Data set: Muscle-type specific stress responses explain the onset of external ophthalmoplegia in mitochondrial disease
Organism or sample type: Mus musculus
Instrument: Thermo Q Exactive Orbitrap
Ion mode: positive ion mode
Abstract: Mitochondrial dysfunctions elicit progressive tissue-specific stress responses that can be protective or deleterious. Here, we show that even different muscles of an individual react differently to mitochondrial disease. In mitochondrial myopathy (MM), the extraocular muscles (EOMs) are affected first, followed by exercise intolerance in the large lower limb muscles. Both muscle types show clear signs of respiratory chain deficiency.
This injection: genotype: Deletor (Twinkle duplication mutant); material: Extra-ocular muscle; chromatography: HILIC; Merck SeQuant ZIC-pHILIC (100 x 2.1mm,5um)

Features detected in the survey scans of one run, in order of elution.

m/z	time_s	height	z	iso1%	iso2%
156.138	258	2.3e5	-	-	-
138.091	258	1.8e5	-	-	-
199.073	259	1.6e6	-	-	-
116.107	259	1.2e6	-	-	-
123.051	259	5.4e5	-	-	-
166.107	259	5.2e5	-	-	-
158.118	259	4.9e5	-	-	-
207.134	259	4.5e5	-	-	-
183.042	259	4.1e5	-	-	-
176.092	259	3.9e5	-	-	-
61.040	259	3.6e5	-	-	-
178.159	259	3.1e5	-	-	-
97.076	259	2.8e5	-	-	-
202.161	259	2.5e5	-	-	-
221.055	259	2.4e5	-	-	-
139.073	259	2.3e5	-	-	-
421.229	259	2.2e5	-	-	-
160.108	259	2.1e5	-	-	-
74.060	259	2.1e5	-	-	-
177.087	259	2.0e5	-	-	-
232.129	259	1.9e5	-	-	-
237.029	259	1.4e5	-	-	-
194.139	259	1.0e5	-	-	-
134.081	260	1.8e6	-	-	-
126.055	260	5.4e5	-	-	-
151.097	260	4.9e5	-	-	-
114.091	260	3.5e5	-	-	-
208.064	260	3.4e5	-	-	-
167.074	260	3.1e5	-	-	-
244.263	260	2.4e5	-	-	-
73.040	260	2.2e5	-	-	-
140.143	260	2.1e5	-	-	-
155.082	260	2.0e5	-	-	-
126.091	260	1.6e5	-	-	-
196.097	260	1.4e5	-	-	-
175.097	260	1.4e5	-	-	-
123.092	260	1.4e5	-	-	-
262.165	260	7.9e4	-	-	-
157.086	262	3.9e5	-	-	-
149.071	262	3.6e5	-	-	-
123.060	262	3.3e5	-	-	-
200.128	262	2.8e5	-	-	-
203.103	262	2.2e5	-	-	-
170.081	262	1.9e5	-	-	-
318.191	262	1.9e5	-	-	-
232.082	262	1.7e5	-	-	-
152.092	262	1.6e5	-	-	-
138.055	262	1.5e5	-	-	-
140.071	262	1.4e5	-	-	-
210.170	262	1.4e5	-	-	-
199.108	262	1.3e5	-	-	-
131.070	262	1.3e5	-	-	-
239.149	262	1.3e5	-	-	-
223.118	262	1.0e5	-	-	-
69.070	262	9.7e4	-	-	-
123.019	262	9.2e4	-	-	-
174.113	263	6.5e5	-	-	-
187.108	263	4.8e5	-	-	-
139.075	263	4.2e5	-	-	-
130.123	263	3.0e5	-	-	-
192.069	263	2.9e5	-	-	-
234.133	263	2.4e5	-	-	-
128.071	263	2.3e5	-	-	-
80.049	263	1.8e5	-	-	-
192.123	263	1.8e5	-	-	-
123.040	263	1.7e5	-	-	-
202.254	263	1.6e5	-	-	-
152.071	263	1.5e5	-	-	-
209.129	263	1.4e5	-	-	-
278.160	263	1.4e5	-	-	-
149.081	263	1.3e5	-	-	-
59.073	263	1.3e5	-	-	-
200.092	263	1.1e5	-	-	-
148.043	263	9.7e4	-	-	-
241.204	263	8.7e4	-	-	-
190.107	264	1.4e6	1	12	-
130.159	264	1.3e6	1	10	-
144.982	264	8.8e5	-	-	-
156.102	264	6.6e5	-	-	-
106.086	264	5.3e5	-	-	-
458.223	264	5.0e5	1	35	-
146.980	264	4.0e5	-	-	-
172.116	264	2.8e5	-	-	-
714.468	264	2.6e5	1	47	-
217.106	264	2.0e5	-	-	-
139.018	264	1.9e5	-	-	-
187.096	264	1.8e5	-	-	-
144.102	264	1.7e5	-	-	-
288.253	264	1.5e5	-	-	-
312.362	264	1.4e5	-	-	-
99.092	264	1.4e5	-	-	-
170.118	264	1.4e5	-	-	-
203.091	264	1.4e5	-	-	-
171.138	264	1.1e5	-	-	-
161.081	264	1.0e5	-	-	-
120.091	264	9.7e4	-	-	-
171.101	264	9.6e4	-	-	-
166.098	264	9.4e4	-	-	-
244.191	264	8.7e4	-	-	-
167.070	264	8.7e4	-	-	-
